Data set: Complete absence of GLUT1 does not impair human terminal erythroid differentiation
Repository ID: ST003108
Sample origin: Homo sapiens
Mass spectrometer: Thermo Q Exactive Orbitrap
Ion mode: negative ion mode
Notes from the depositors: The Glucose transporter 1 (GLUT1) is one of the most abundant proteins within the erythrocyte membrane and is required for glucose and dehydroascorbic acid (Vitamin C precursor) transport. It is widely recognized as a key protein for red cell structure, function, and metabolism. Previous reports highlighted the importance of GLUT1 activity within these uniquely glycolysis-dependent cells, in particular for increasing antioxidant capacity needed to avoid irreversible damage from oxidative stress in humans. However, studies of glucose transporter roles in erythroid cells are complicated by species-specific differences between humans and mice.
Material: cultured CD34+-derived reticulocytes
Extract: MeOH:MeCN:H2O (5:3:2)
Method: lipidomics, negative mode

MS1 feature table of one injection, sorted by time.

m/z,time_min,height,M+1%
469.2838,2.28,1.2e5,-
606.3416,2.28,6.5e4,-
445.2958,2.28,5.3e4,-
285.2436,2.28,4.9e4,-
925.4624,2.28,2.9e4,-
210.9494,2.28,1.6e4,-
288.1818,2.28,1.3e4,-
231.0872,2.28,1.3e4,-
246.8947,2.28,1.3e4,-
319.2313,2.28,7.8e4,-
448.2739,2.28,6.7e4,-
537.3224,2.28,5.5e4,38
766.4031,2.28,5.2e4,-
465.3222,2.28,4.1e4,-
455.3382,2.28,3.9e4,-
594.3418,2.28,3.6e4,-
552.2735,2.28,3.3e4,-
808.4261,2.28,1.8e4,-
597.3436,2.29,1.0e5,40
572.3370,2.29,9.0e4,34
297.1862,2.29,8.9e4,-
650.4043,2.29,4.1e4,-
726.4213,2.29,3.4e4,-
585.3056,2.29,3.3e4,-
367.2318,2.29,2.2e4,-
806.4101,2.29,1.9e4,-
139.0059,2.29,1.2e4,-
335.1506,2.30,1.1e5,-
481.2386,2.30,1.0e5,-
313.2387,2.30,8.5e4,-
305.2487,2.30,7.7e4,-
493.2598,2.30,4.4e4,-
536.3359,2.30,2.9e4,-
227.1075,2.30,2.0e4,-
571.3486,2.30,2.0e4,-
220.1464,2.30,1.9e4,-
337.2752,2.30,1.5e4,-
476.2785,2.30,1.5e5,27
568.9821,2.30,9.3e4,-
355.0892,2.30,8.1e4,-
